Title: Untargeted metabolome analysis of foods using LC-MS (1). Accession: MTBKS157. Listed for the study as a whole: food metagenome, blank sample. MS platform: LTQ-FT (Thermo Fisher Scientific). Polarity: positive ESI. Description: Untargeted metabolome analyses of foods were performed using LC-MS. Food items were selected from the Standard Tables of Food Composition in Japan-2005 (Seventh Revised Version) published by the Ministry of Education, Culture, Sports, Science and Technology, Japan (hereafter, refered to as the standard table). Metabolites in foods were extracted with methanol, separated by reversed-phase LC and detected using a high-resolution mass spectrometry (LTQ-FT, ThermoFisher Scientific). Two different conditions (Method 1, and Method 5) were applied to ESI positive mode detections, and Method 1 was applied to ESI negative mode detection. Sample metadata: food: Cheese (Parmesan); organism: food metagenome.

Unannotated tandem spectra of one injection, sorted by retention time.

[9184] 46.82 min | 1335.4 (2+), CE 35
> 1258.2 191
> 1296.7 367
> 1309.7 999
> 1315.4 454
> 1371.5 599
> 1383.0 342
> 1422.2 409
> 1453.5 542
> 1513.7 536
> 1637.0 268
> 1885.4 195
> 1946.4 324
> 1949.7 204
> 1967.1 242
> 1984.8 731
> 1988.7 798
> 1991.5 199
> 1998.5 449

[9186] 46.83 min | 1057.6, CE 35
> 393.3 156
> 593.3 159
> 731.5 582
> 779.7 218
> 808.1 182
> 833.7 279
> 847.8 173
> 856.8 214
> 896.8 162
> 935.0 170
> 1017.5 250
> 1019.0 999
> 1020.5 187
> 1022.7 164
> 1034.1 621
> 1034.8 258
> 1038.0 636
> 1043.3 139

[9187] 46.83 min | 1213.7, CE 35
> 365.2 47
> 577.4 139
> 581.4 25
> 594.3 725
> 609.4 117
> 740.5 50
> 772.3 26
> 774.5 73
> 820.6 21
> 821.5 90
> 838.5 769
> 956.5 48
> 984.0 77
> 984.6 999
> 1001.5 482
> 1081.6 85
> 1195.6 152
> 1196.7 469

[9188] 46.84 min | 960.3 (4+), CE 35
> 695.2 291
> 1068.5 451
> 1069.3 266
> 1104.0 999
> 1104.8 338
> 1135.3 770
> 1135.9 671
> 1191.9 407
> 1192.5 682
> 1226.0 577
> 1226.8 291
> 1388.9 250
> 1941.1 426
> 1949.0 283
> 1975.3 645
> 1978.3 686
> 1990.7 420
> 1996.0 255

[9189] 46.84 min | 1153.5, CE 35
> 882.4 162
> 905.6 124
> 922.7 168
> 990.7 132
> 1007.7 362
> 1018.4 307
> 1035.7 619
> 1036.8 142
> 1040.7 186
> 1053.1 189
> 1053.8 999
> 1054.8 257
> 1078.7 273
> 1110.6 178
> 1118.3 209
> 1134.8 997
> 1135.9 869
> 1136.9 225

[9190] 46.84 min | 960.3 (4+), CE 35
> 817.7 175
> 926.4 167
> 945.4 167
> 1068.4 407
> 1103.9 919
> 1104.8 241
> 1135.5 754
> 1191.8 353
> 1192.5 281
> 1226.1 661
> 1226.9 174
> 1388.7 162
> 1926.1 283
> 1942.3 156
> 1973.4 436
> 1977.9 166
> 1991.6 275
> 1993.8 999

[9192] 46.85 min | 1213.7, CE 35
> 365.2 45
> 577.3 127
> 594.4 791
> 609.4 99
> 740.5 33
> 741.4 27
> 772.5 29
> 774.5 62
> 821.5 92
> 838.4 734
> 956.6 39
> 984.5 999
> 1001.6 527
> 1081.5 67
> 1163.2 22
> 1178.5 20
> 1195.9 170
> 1196.6 357

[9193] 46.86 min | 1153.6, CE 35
> 711.6 138
> 734.5 162
> 882.7 122
> 905.7 183
> 999.0 138
> 1007.6 192
> 1020.0 118
> 1035.7 145
> 1036.8 133
> 1048.7 160
> 1053.1 255
> 1053.7 999
> 1054.6 362
> 1117.8 180
> 1118.7 169
> 1134.7 597
> 1135.8 846
> 1136.9 304

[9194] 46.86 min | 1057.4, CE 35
> 393.4 306
> 616.0 282
> 763.7 240
> 794.9 440
> 838.8 260
> 924.3 202
> 966.0 224
> 998.8 191
> 1001.5 430
> 1011.6 287
> 1022.5 301
> 1028.4 392
> 1033.4 667
> 1035.5 334
> 1037.2 999
> 1039.8 218
> 1042.5 208
> 1047.6 292

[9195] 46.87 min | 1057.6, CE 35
> 509.5 305
> 671.5 214
> 691.5 343
> 746.3 254
> 839.3 290
> 871.4 812
> 884.2 904
> 908.7 311
> 911.6 242
> 999.0 560
> 1011.5 529
> 1019.3 537
> 1027.8 391
> 1030.7 904
> 1034.3 999
> 1036.4 264
> 1038.8 412
> 1039.5 833

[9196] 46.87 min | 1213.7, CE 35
> 365.3 60
> 577.5 88
> 594.4 694
> 595.4 136
> 609.4 112
> 740.5 38
> 774.6 45
> 821.4 103
> 838.4 785
> 839.5 185
> 984.6 999
> 985.6 345
> 1001.5 454
> 1002.6 145
> 1081.6 78
> 1195.9 156
> 1196.6 333
> 1197.7 163

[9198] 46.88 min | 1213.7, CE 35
> 365.2 49
> 576.4 19
> 577.4 116
> 594.4 652
> 609.5 109
> 740.5 33
> 741.5 18
> 772.4 24
> 774.5 30
> 821.5 77
> 838.5 654
> 885.5 15
> 956.6 25
> 984.6 999
> 1001.6 464
> 1081.7 47
> 1195.8 105
> 1196.6 345

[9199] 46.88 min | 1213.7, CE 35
> 365.2 61
> 577.4 114
> 594.4 801
> 595.4 147
> 609.3 90
> 740.4 55
> 774.5 55
> 821.5 75
> 838.5 765
> 839.6 202
> 984.5 999
> 985.5 395
> 1001.6 537
> 1002.7 176
> 1081.6 69
> 1195.7 116
> 1196.6 386
> 1197.6 156

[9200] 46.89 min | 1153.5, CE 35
> 666.7 137
> 695.6 188
> 743.6 124
> 878.7 153
> 905.5 166
> 990.7 220
> 1007.8 210
> 1008.8 174
> 1018.6 130
> 1035.6 199
> 1052.7 117
> 1053.7 999
> 1054.7 327
> 1118.5 156
> 1121.6 234
> 1134.8 528
> 1135.8 711
> 1136.8 261

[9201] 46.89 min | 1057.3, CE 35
> 625.5 153
> 640.4 203
> 808.9 221
> 823.5 255
> 846.7 154
> 886.6 330
> 898.7 250
> 938.6 227
> 943.5 175
> 968.3 224
> 976.4 169
> 977.1 157
> 1018.6 618
> 1028.8 515
> 1033.0 291
> 1034.4 210
> 1036.9 999
> 1038.8 325

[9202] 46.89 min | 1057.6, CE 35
> 515.7 214
> 532.1 208
> 789.5 225
> 797.9 460
> 799.9 329
> 843.4 440
> 880.4 228
> 889.6 190
> 899.8 239
> 971.0 542
> 1009.8 322
> 1015.8 489
> 1036.0 758
> 1039.2 291
> 1039.8 778
> 1040.5 243
> 1042.1 999
> 1045.6 586

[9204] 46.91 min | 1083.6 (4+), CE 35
> 818.5 171
> 945.3 330
> 964.8 133
> 1020.9 197
> 1063.9 139
> 1166.4 196
> 1347.9 178
> 1416.8 264
> 1417.4 228
> 1901.0 128
> 1909.9 999
> 1915.7 266
> 1946.8 210
> 1959.6 310
> 1970.6 155
> 1982.3 233
> 1991.8 130
> 1998.2 374

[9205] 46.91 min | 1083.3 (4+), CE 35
> 818.7 677
> 945.0 516
> 964.1 476
> 1020.7 352
> 1063.7 421
> 1416.9 662
> 1829.3 439
> 1912.1 323
> 1960.3 367
> 1967.3 499
> 1970.1 539
> 1981.1 469
> 1982.7 999
> 1986.2 428
> 1989.1 320
> 1994.2 922
> 1995.5 490
> 1998.9 876

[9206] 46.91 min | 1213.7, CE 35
> 365.4 48
> 577.4 114
> 594.4 842
> 595.4 128
> 609.4 99
> 740.6 39
> 774.6 39
> 821.4 101
> 838.5 786
> 839.5 222
> 984.5 999
> 985.6 347
> 1001.6 446
> 1002.6 213
> 1081.5 61
> 1196.0 211
> 1196.8 330
> 1197.7 147

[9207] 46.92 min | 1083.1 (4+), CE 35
> 1884.7 168
> 1922.8 311
> 1927.6 151
> 1943.4 157
> 1949.4 179
> 1960.0 999
> 1970.1 167
> 1975.3 221
> 1977.8 151
> 1978.5 158
> 1983.7 168
> 1987.6 408
> 1990.1 261
> 1991.1 195
> 1992.4 251
> 1994.1 269
> 1995.3 390
> 1996.6 182

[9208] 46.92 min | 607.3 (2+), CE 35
> 213.1 19
> 230.1 71
> 331.1 23
> 358.1 11
> 376.2 35
> 408.3 22
> 473.1 11
> 478.2 37
> 497.5 27
> 575.5 10
> 592.4 72
> 594.4 999
> 620.3 727
> 717.3 29
> 838.5 176
> 984.6 419
> 1001.6 12

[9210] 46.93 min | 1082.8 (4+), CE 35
> 818.7 402
> 945.0 306
> 964.3 347
> 1020.6 159
> 1063.7 158
> 1116.4 217
> 1146.1 165
> 1166.3 245
> 1201.6 168
> 1347.3 290
> 1416.8 478
> 1417.4 186
> 1871.1 242
> 1918.7 203
> 1967.1 999
> 1980.4 233
> 1986.4 198
> 1993.0 666

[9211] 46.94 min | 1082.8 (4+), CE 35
> 818.7 999
> 945.2 746
> 964.3 777
> 999.7 253
> 1020.8 471
> 1036.9 238
> 1063.7 320
> 1145.3 321
> 1166.4 502
> 1201.9 332
> 1263.9 245
> 1347.5 610
> 1417.0 831
> 1417.9 321
> 1496.7 294
> 1923.6 437
> 1953.9 296
> 1994.3 811

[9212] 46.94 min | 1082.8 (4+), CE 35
> 1902.0 152
> 1919.6 271
> 1943.4 445
> 1948.4 244
> 1950.0 279
> 1953.8 128
> 1954.9 133
> 1958.0 72
> 1967.5 63
> 1976.0 70
> 1978.1 197
> 1981.1 86
> 1989.3 80
> 1990.1 289
> 1994.1 79
> 1995.5 494
> 1997.6 999
> 1999.4 95

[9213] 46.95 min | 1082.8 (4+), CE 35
> 818.8 886
> 882.9 241
> 945.3 789
> 964.3 875
> 999.9 302
> 1020.8 498
> 1063.8 240
> 1158.0 236
> 1166.8 328
> 1201.9 578
> 1223.0 327
> 1347.9 663
> 1417.2 999
> 1418.0 443
> 1947.8 260
> 1992.4 311
> 1994.7 788
> 1997.0 287

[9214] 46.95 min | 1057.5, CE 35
> 455.4 338
> 583.5 493
> 772.4 223
> 779.5 953
> 809.3 228
> 838.2 391
> 847.3 901
> 888.4 314
> 899.2 271
> 947.4 401
> 971.6 778
> 990.0 233
> 992.7 999
> 1027.8 384
> 1038.5 317
> 1039.9 584
> 1041.7 814
> 1044.1 452

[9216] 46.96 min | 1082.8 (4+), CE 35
> 818.5 535
> 945.1 694
> 964.2 909
> 999.6 342
> 1020.6 456
> 1063.8 509
> 1347.1 486
> 1416.9 871
> 1890.8 356
> 1928.8 999
> 1935.1 968
> 1964.8 493
> 1974.2 514
> 1981.3 675
> 1982.9 697
> 1986.0 605
> 1993.6 837
> 1999.2 756

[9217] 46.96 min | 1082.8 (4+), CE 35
> 818.6 573
> 819.2 287
> 945.2 780
> 964.3 602
> 999.9 209
> 1020.7 258
> 1064.3 211
> 1145.3 249
> 1166.2 318
> 1201.8 410
> 1347.5 700
> 1416.7 340
> 1417.5 999
> 1496.7 303
> 1956.7 372
> 1961.3 336
> 1976.4 239
> 1994.8 224

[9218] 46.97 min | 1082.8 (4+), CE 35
> 818.6 169
> 1813.2 236
> 1916.2 319
> 1927.6 336
> 1953.2 464
> 1967.8 386
> 1969.8 415
> 1971.4 272
> 1976.6 230
> 1980.5 855
> 1981.5 380
> 1983.4 270
> 1986.3 187
> 1987.1 313
> 1994.7 567
> 1995.8 325
> 1997.3 220
> 1998.7 999

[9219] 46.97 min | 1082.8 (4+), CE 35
> 818.9 937
> 945.3 863
> 964.3 799
> 999.9 322
> 1020.9 489
> 1145.3 218
> 1166.3 460
> 1202.3 300
> 1223.1 238
> 1263.8 234
> 1283.6 232
> 1347.7 939
> 1376.2 230
> 1416.8 335
> 1417.5 999
> 1992.9 309
> 1994.7 278
> 1998.5 226

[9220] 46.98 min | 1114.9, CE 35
> 829.2 136
> 867.5 218
> 868.2 226
> 898.8 166
> 924.7 190
> 934.8 265
> 984.3 140
> 993.5 164
> 1048.2 183
> 1077.0 251
> 1078.6 221
> 1079.8 512
> 1086.7 403
> 1089.6 250
> 1093.5 999
> 1095.9 204
> 1096.9 127
> 1097.8 249

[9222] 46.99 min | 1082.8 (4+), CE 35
> 818.6 498
> 819.3 392
> 945.3 983
> 964.0 372
> 964.8 495
> 999.7 290
> 1020.9 441
> 1063.9 251
> 1145.4 387
> 1166.4 345
> 1202.2 334
> 1283.6 226
> 1347.8 570
> 1417.1 999
> 1417.9 459
> 1948.5 247
> 1985.3 329
> 1993.4 393

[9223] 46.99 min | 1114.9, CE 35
> 319.1 132
> 826.6 146
> 943.0 144
> 1017.1 247
> 1029.8 217
> 1039.7 141
> 1047.8 329
> 1050.0 276
> 1054.1 282
> 1066.6 206
> 1078.9 343
> 1079.7 822
> 1087.8 522
> 1089.6 328
> 1092.4 389
> 1093.5 999
> 1094.7 194
> 1097.8 173

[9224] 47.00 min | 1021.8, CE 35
> 625.9 69
> 665.4 53
> 720.7 118
> 791.4 82
> 810.6 38
> 867.3 55
> 905.3 61
> 924.3 36
> 945.0 110
> 949.8 59
> 978.0 36
> 985.3 36
> 993.7 999
> 994.6 61
> 996.8 42
> 1003.8 143
> 1004.6 63
> 1012.1 73

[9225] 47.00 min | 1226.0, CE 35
> 885.6 55
> 921.7 58
> 973.9 63
> 1037.3 118
> 1040.4 55
> 1069.5 56
> 1095.8 103
> 1115.1 150
> 1152.7 104
> 1159.9 69
> 1163.8 181
> 1180.8 206
> 1183.0 122
> 1185.4 999
> 1188.8 54
> 1192.1 248
> 1208.5 77
> 1212.3 165

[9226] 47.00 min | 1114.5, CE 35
> 774.6 164
> 791.3 128
> 850.4 271
> 896.7 147
> 924.7 361
> 970.2 241
> 974.5 167
> 988.8 167
> 990.6 141
> 1001.4 207
> 1003.9 341
> 1042.6 130
> 1073.1 352
> 1076.7 192
> 1093.1 238
> 1093.9 999
> 1101.1 189
> 1106.4 152

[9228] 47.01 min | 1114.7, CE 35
> 797.0 266
> 833.1 133
> 867.6 159
> 899.1 124
> 942.9 253
> 956.5 130
> 971.6 342
> 981.6 131
> 990.3 124
> 995.8 171
> 1003.9 126
> 1005.4 137
> 1023.5 150
> 1066.2 255
> 1079.4 999
> 1093.3 321
> 1095.9 136
> 1097.6 109

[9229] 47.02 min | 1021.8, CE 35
> 511.5 42
> 644.4 77
> 720.6 181
> 773.5 58
> 846.6 66
> 857.0 60
> 865.8 65
> 874.4 72
> 954.0 61
> 960.6 42
> 969.3 45
> 976.7 55
> 977.8 130
> 980.7 155
> 993.2 110
> 993.8 999
> 1003.5 93
> 1004.7 153

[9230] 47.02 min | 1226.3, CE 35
> 934.7 133
> 966.9 135
> 968.5 166
> 971.8 232
> 990.6 164
> 1006.5 160
> 1095.1 234
> 1123.4 144
> 1127.0 255
> 1151.7 153
> 1152.7 386
> 1169.2 554
> 1185.9 194
> 1199.9 999
> 1202.5 205
> 1203.1 371
> 1204.9 202
> 1208.7 182

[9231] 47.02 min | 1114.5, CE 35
> 651.9 285
> 670.2 439
> 743.6 259
> 871.9 288
> 905.8 999
> 954.6 338
> 971.1 357
> 979.0 541
> 980.1 416
> 988.4 568
> 1026.6 570
> 1061.8 322
> 1064.5 666
> 1068.7 383
> 1074.4 535
> 1078.9 355
> 1085.6 589
> 1098.0 280

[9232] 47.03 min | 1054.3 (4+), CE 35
> 907.1 274
> 1359.9 290
> 1843.8 152
> 1863.0 109
> 1929.0 211
> 1942.5 416
> 1944.9 266
> 1950.8 320
> 1955.5 96
> 1971.7 332
> 1973.3 157
> 1975.9 119
> 1980.5 170
> 1983.3 180
> 1985.7 603
> 1989.4 150
> 1998.3 635
> 1999.1 999

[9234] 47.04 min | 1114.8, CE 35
> 588.9 128
> 658.6 92
> 742.7 131
> 898.8 103
> 934.5 165
> 962.1 105
> 964.5 95
> 1015.3 150
> 1039.5 154
> 1047.6 238
> 1052.6 200
> 1061.0 144
> 1070.4 105
> 1075.3 243
> 1079.6 999
> 1093.4 174
> 1095.8 110
> 1099.0 247

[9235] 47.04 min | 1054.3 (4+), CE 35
> 907.2 983
> 1109.3 230
> 1201.8 328
> 1225.7 223
> 1347.3 293
> 1359.9 611
> 1496.7 203
> 1920.2 234
> 1926.2 827
> 1940.8 183
> 1952.5 390
> 1966.2 259
> 1969.6 999
> 1977.1 210
> 1989.1 443
> 1993.7 211
> 1998.1 475
> 1999.6 730

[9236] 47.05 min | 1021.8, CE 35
> 566.6 32
> 628.8 45
> 720.5 75
> 817.8 44
> 845.4 54
> 847.8 61
> 896.1 65
> 909.1 39
> 910.4 36
> 914.5 106
> 973.1 41
> 977.6 51
> 985.7 63
> 990.3 77
> 992.6 57
> 993.8 999
> 1004.2 148
> 1004.9 66

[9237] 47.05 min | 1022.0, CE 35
> 642.6 38
> 654.7 42
> 692.7 60
> 724.5 62
> 737.6 37
> 808.4 43
> 813.7 43
> 879.5 51
> 948.2 77
> 957.8 99
> 968.5 44
> 976.3 38
> 978.0 77
> 993.1 66
> 993.8 999
> 994.7 94
> 1003.6 39
> 1004.4 67

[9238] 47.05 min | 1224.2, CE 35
> 792.1 857
> 857.4 276
> 972.5 158
> 979.3 592
> 1012.9 427
> 1074.0 999
> 1088.3 533
> 1096.6 334
> 1100.4 808
> 1194.2 351
> 1196.0 322
> 1201.2 729
> 1203.7 405
> 1206.4 897
> 1207.5 336

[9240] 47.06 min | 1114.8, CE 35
> 353.1 165
> 576.4 72
> 633.0 90
> 673.2 314
> 689.8 132
> 888.6 158
> 900.1 301
> 909.9 390
> 939.8 215
> 1035.0 120
> 1036.7 98
> 1066.7 300
> 1074.4 921
> 1076.2 79
> 1079.6 999
> 1086.8 107
> 1089.8 309
> 1097.4 927

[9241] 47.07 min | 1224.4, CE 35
> 730.7 184
> 735.9 148
> 934.0 293
> 943.4 194
> 953.6 191
> 956.5 209
> 1077.9 267
> 1080.1 150
> 1094.8 195
> 1107.7 487
> 1113.8 187
> 1151.9 329
> 1161.2 661
> 1174.6 419
> 1184.5 999
> 1188.6 223
> 1201.1 350
> 1207.0 178

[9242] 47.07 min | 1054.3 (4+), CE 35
> 761.7 331
> 907.0 960
> 963.7 321
> 1347.2 427
> 1359.8 999
> 1360.5 509
> 1496.8 345
> 1942.0 410
> 1950.5 412
> 1957.6 405
> 1965.1 380
> 1970.7 391
> 1972.6 492
> 1974.9 350
> 1982.6 339
> 1987.8 395
> 1993.5 408
> 1998.7 468

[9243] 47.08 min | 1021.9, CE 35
> 468.5 25
> 608.5 36
> 720.7 31
> 778.0 23
> 797.6 29
> 857.5 41
> 858.5 26
> 889.7 32
> 907.0 25
> 909.1 57
> 940.1 31
> 944.5 78
> 953.6 38
> 977.8 26
> 993.8 999
> 1003.6 67
> 1004.4 71
> 1006.0 45

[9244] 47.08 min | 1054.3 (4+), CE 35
> 761.5 238
> 907.2 950
> 963.7 196
> 1109.4 317
> 1201.9 200
> 1225.8 330
> 1347.8 289
> 1360.2 999
> 1361.0 229
> 1496.7 171
> 1948.5 219
> 1950.4 344
> 1954.9 204
> 1957.0 171
> 1963.5 194
> 1972.7 230
> 1981.5 161
> 1998.0 283

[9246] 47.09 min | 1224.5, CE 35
> 731.5 100
> 943.1 135
> 1074.0 92
> 1077.7 92
> 1094.8 162
> 1095.8 161
> 1122.9 72
> 1151.8 223
> 1152.8 108
> 1161.2 117
> 1163.1 86
> 1180.7 95
> 1181.7 101
> 1184.6 999
> 1191.2 90
> 1200.8 81
> 1203.6 79
> 1207.4 105

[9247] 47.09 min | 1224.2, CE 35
> 456.2 57
> 644.1 57
> 647.2 75
> 703.6 399
> 719.5 820
> 734.8 358
> 841.8 415
> 851.5 141
> 937.3 138
> 957.8 339
> 1079.0 234
> 1151.7 488
> 1177.5 218
> 1184.1 999
> 1190.4 410
> 1195.6 85
> 1196.6 306
> 1207.8 113

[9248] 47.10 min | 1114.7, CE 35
> 576.5 420
> 625.5 471
> 818.9 515
> 826.6 417
> 833.1 999
> 872.6 561
> 895.2 860
> 928.6 405
> 942.6 691
> 977.4 624
> 1013.8 444
> 1036.2 651
> 1050.8 414
> 1054.0 597
> 1086.7 665
> 1091.4 573
> 1093.3 420
> 1094.2 728

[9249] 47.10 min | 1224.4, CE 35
> 719.3 158
> 852.0 57
> 898.8 57
> 909.1 66
> 943.4 79
> 973.0 87
> 975.8 63
> 1035.0 64
> 1077.7 125
> 1094.7 154
> 1095.7 94
> 1097.7 82
> 1151.5 129
> 1152.2 98
> 1163.0 140
> 1184.6 999
> 1191.3 206
> 1211.2 107

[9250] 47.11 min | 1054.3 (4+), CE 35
> 761.7 376
> 907.2 999
> 963.8 395
> 999.7 184
> 1109.3 341
> 1165.9 306
> 1201.9 293
> 1225.8 316
> 1344.6 162
> 1347.4 263
> 1359.8 500
> 1360.5 860
> 1496.7 176
> 1979.9 606
> 1984.4 246
> 1986.1 257
> 1988.3 169
> 1995.5 805

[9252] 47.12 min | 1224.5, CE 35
> 898.7 108
> 943.1 77
> 943.7 86
> 953.1 82
> 1073.5 76
> 1077.9 208
> 1094.8 183
> 1095.8 90
> 1141.6 82
> 1151.8 206
> 1152.9 103
> 1161.3 114
> 1163.3 136
> 1181.7 112
> 1184.5 999
> 1187.1 90
> 1191.1 419
> 1207.3 171

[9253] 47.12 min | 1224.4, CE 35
> 898.8 267
> 1006.2 203
> 1057.8 205
> 1069.4 357
> 1078.3 246
> 1094.8 206
> 1095.6 354
> 1106.8 334
> 1117.9 325
> 1126.5 203
> 1159.9 277
> 1163.0 211
> 1178.3 160
> 1184.4 999
> 1185.5 240
> 1191.2 364
> 1203.2 465
> 1207.3 510

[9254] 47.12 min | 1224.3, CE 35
> 625.6 654
> 643.7 480
> 705.3 449
> 759.6 304
> 764.6 256
> 842.7 357
> 851.5 420
> 859.5 153
> 973.4 214
> 979.0 213
> 1077.7 574
> 1094.9 681
> 1107.2 953
> 1118.2 999
> 1165.5 146

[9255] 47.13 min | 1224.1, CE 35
> 479.2 146
> 515.2 165
> 657.5 217
> 736.7 81
> 828.7 271
> 865.6 61
> 879.5 102
> 920.4 91
> 1027.6 58
> 1175.9 37
> 1189.7 53
> 1205.8 999
> 1207.2 437

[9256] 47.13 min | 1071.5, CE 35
> 984.8 583
> 1015.3 987
> 1042.3 868
> 1043.5 880
> 1055.3 999

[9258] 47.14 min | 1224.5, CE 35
> 718.9 83
> 898.6 80
> 1077.8 208
> 1078.4 84
> 1094.7 116
> 1095.6 108
> 1141.1 70
> 1150.9 59
> 1151.9 219
> 1153.0 91
> 1163.1 282
> 1173.3 108
> 1180.7 63
> 1181.7 105
> 1184.5 999
> 1191.3 228
> 1200.7 84
> 1207.4 162

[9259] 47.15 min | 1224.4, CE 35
> 576.5 88
> 719.3 92
> 791.9 88
> 893.9 106
> 943.0 146
> 1039.6 147
> 1076.8 144
> 1077.5 127
> 1095.5 151
> 1106.6 96
> 1151.7 188
> 1152.8 142
> 1173.3 324
> 1184.4 999
> 1186.9 170
> 1191.0 543
> 1200.6 197
> 1211.8 93

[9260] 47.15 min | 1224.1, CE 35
> 518.0 478
> 777.5 146
> 828.6 223
> 829.6 218
> 978.9 209
> 995.2 386
> 1035.0 205
> 1049.1 146
> 1069.8 224
> 1086.6 137
> 1095.1 376
> 1105.7 166
> 1128.4 130
> 1141.4 704
> 1183.9 999
> 1195.7 391
> 1205.8 151
> 1210.7 122

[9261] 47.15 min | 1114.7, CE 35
> 442.7 156
> 467.4 155
> 647.2 155
> 750.6 287
> 759.5 244
> 782.6 233
> 789.8 266
> 790.6 417
> 896.6 519
> 943.2 262
> 970.6 160
> 1003.4 278
> 1034.2 141
> 1076.9 320
> 1077.7 164
> 1088.5 168
> 1093.7 999
> 1094.6 276

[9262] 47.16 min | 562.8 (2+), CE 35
> 198.9 51
> 245.2 68
> 253.1 40
> 298.1 161
> 373.2 18
> 486.2 48
> 639.5 86
> 752.6 48
> 827.5 999
> 880.6 371

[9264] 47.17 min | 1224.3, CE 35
> 548.4 159
> 576.5 258
> 672.5 441
> 684.7 150
> 731.7 280
> 825.0 133
> 840.6 401
> 943.5 233
> 979.5 141
> 1001.7 494
> 1035.9 665
> 1056.7 163
> 1096.0 204
> 1107.5 999
> 1112.3 272
> 1144.6 390
> 1157.3 722
> 1184.4 140

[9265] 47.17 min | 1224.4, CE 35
> 894.2 125
> 898.6 155
> 921.8 132
> 973.5 168
> 1025.2 130
> 1077.7 210
> 1078.4 246
> 1092.7 218
> 1106.8 119
> 1111.5 122
> 1151.7 318
> 1157.4 142
> 1184.3 999
> 1185.1 109
> 1186.2 164
> 1191.0 519
> 1194.4 112
> 1204.9 234

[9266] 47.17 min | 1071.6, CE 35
> 993.5 998
> 997.0 999
> 1010.6 841

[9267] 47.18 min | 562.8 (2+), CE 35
> 199.1 55
> 245.1 78
> 253.1 47
> 298.2 157
> 373.3 18
> 486.3 46
> 492.4 10
> 639.5 101
> 730.4 15
> 752.6 53
> 827.5 999
> 880.5 382
> 926.6 10

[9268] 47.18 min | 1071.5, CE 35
> 1001.3 362
> 1042.5 360
> 1043.3 999

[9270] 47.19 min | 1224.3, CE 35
> 557.5 361
> 559.5 223
> 642.6 481
> 716.1 266
> 800.3 308
> 850.3 218
> 903.8 338
> 979.6 131
> 1078.8 707
> 1113.1 528
> 1126.8 257
> 1142.1 892
> 1173.8 999
> 1179.3 813
> 1187.4 411
> 1195.8 336
> 1206.1 707
> 1206.9 216

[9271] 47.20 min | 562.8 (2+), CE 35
> 171.0 22
> 199.0 61
> 245.1 90
> 253.1 62
> 298.1 204
> 373.2 24
> 486.3 56
> 639.4 65
> 730.4 11
> 752.5 60
> 827.6 999
> 880.5 380
> 926.4 33

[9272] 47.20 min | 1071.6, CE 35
> 1015.7 999
